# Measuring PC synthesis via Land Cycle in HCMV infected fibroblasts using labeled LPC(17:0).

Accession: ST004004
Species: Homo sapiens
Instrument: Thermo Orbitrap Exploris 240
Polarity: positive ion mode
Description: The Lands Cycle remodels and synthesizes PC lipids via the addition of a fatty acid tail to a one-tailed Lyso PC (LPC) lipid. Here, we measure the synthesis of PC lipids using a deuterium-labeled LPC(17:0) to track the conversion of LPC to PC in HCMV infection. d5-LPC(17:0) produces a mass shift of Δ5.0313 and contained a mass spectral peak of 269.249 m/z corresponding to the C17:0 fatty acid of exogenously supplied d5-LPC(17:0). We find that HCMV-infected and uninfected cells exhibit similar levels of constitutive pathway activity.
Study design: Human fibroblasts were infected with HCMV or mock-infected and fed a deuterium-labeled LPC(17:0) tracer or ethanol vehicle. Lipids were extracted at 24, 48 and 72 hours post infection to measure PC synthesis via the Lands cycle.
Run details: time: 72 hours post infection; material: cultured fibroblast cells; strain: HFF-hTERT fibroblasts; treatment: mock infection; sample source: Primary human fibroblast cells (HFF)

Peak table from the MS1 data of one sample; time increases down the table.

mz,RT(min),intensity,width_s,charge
1282.1429,11.95,1.2e5,3,1
693.6275,11.95,1.1e5,3,-
953.7555,11.95,9.7e4,6,-
1315.2030,11.95,9.3e4,3,-
1324.3675,11.95,7.7e4,4,-
628.6023,11.95,6.5e4,3,-
700.2518,11.95,6.1e4,41,-
412.1886,11.95,5.6e4,25,-
741.6790,11.95,4.9e4,10,-
649.5308,11.95,4.9e4,3,-
770.6768,11.95,4.7e4,5,-
633.5576,11.97,6.2e5,5,1
712.6958,11.97,1.4e5,5,-
503.3558,11.97,8.8e4,40,-
288.9218,11.97,5.6e4,10,-
768.7065,11.97,5.1e4,5,-
895.7137,11.98,5.2e5,7,1
841.7241,11.98,4.6e5,6,1
878.8153,11.98,1.5e5,5,-
892.8319,11.98,9.3e4,7,-
857.6982,12.00,1.1e5,7,-
947.7273,12.00,8.1e4,7,1
503.4135,12.00,6.5e4,53,-
431.2428,12.00,5.5e4,55,-
964.7180,12.00,5.1e4,7,-
994.8782,12.01,6.8e4,9,1
470.3686,12.01,5.8e4,26,-
282.2790,12.01,5.8e4,49,-
565.4342,12.01,5.5e4,7,-
312.3260,12.02,6.8e4,23,-
1008.8940,12.04,3.3e5,7,1
929.7552,12.04,2.0e5,7,1
1646.4467,12.04,1.3e5,4,1
800.7270,12.05,6.6e5,5,1
654.6180,12.05,6.2e5,4,1
721.5888,12.05,5.5e5,5,1
738.7117,12.05,5.3e5,4,1
787.7147,12.05,6.1e4,3,-
626.2330,12.05,5.5e4,16,-
766.5800,12.06,7.5e4,9,-
441.2977,12.06,6.9e4,40,-
921.7293,12.08,5.2e5,7,1
867.7397,12.08,3.3e5,7,1
812.7272,12.08,1.0e5,4,-
955.7710,12.08,7.8e4,7,-
663.6114,12.08,6.2e4,19,-
826.7425,12.09,5.7e5,5,1
747.6043,12.09,4.8e5,5,1
763.5781,12.09,1.1e5,3,-
883.7133,12.09,1.0e5,5,-
784.6958,12.09,9.1e4,4,-
497.3815,12.09,8.0e4,85,-
973.7428,12.09,7.8e4,6,1
915.8185,12.09,6.4e4,7,-
990.7327,12.09,5.1e4,6,-
1034.9095,12.11,1.3e5,9,1
897.7114,12.11,8.3e4,4,-
1360.3768,12.11,7.7e4,5,-
974.8157,12.11,7.2e4,9,-
929.8169,12.11,6.8e4,8,-
936.8002,12.11,6.1e4,9,-
1362.8764,12.11,5.8e4,3,-
845.6980,12.12,3.9e5,5,1
880.8314,12.12,3.2e5,4,1
551.5031,12.12,2.7e5,9,1
548.3581,12.12,5.1e4,11,-
445.1199,12.12,4.8e4,8,-
722.5267,12.12,4.8e4,21,-
912.7998,12.13,1.1e5,13,1
975.8190,12.13,7.9e4,9,-
473.1523,12.13,5.0e4,12,-
893.7550,12.16,1.2e5,11,-
569.3664,12.16,9.5e4,11,-
429.2401,12.16,6.1e4,11,-
762.7114,12.17,2.7e5,5,1
734.6803,12.17,2.2e5,5,1
713.5626,12.17,1.8e5,11,1
996.8943,12.17,8.7e4,8,-
774.7112,12.17,7.4e4,11,-
209.2012,12.17,6.7e4,25,-
871.7136,12.19,6.5e5,6,1
888.8000,12.19,5.1e5,10,1
906.8469,12.19,4.3e5,9,1
1322.1742,12.19,3.9e5,4,1
577.5187,12.19,2.7e5,11,1
680.6333,12.19,2.1e5,5,1
685.5888,12.19,1.7e5,5,1
764.7281,12.19,1.4e5,6,1
906.8102,12.19,6.9e4,6,-
703.5843,12.19,6.5e4,32,-
914.7014,12.19,6.3e4,7,-
907.2585,12.19,5.7e4,7,-
1317.2186,12.20,2.6e5,3,1
923.7265,12.20,1.5e5,5,1
221.1172,12.20,7.8e4,71,-
1289.0838,12.20,4.7e4,9,-
1896.7423,12.21,5.7e5,4,1
712.6959,12.21,4.9e5,5,1
924.7998,12.21,4.3e5,5,1
1480.3259,12.21,3.1e5,5,1
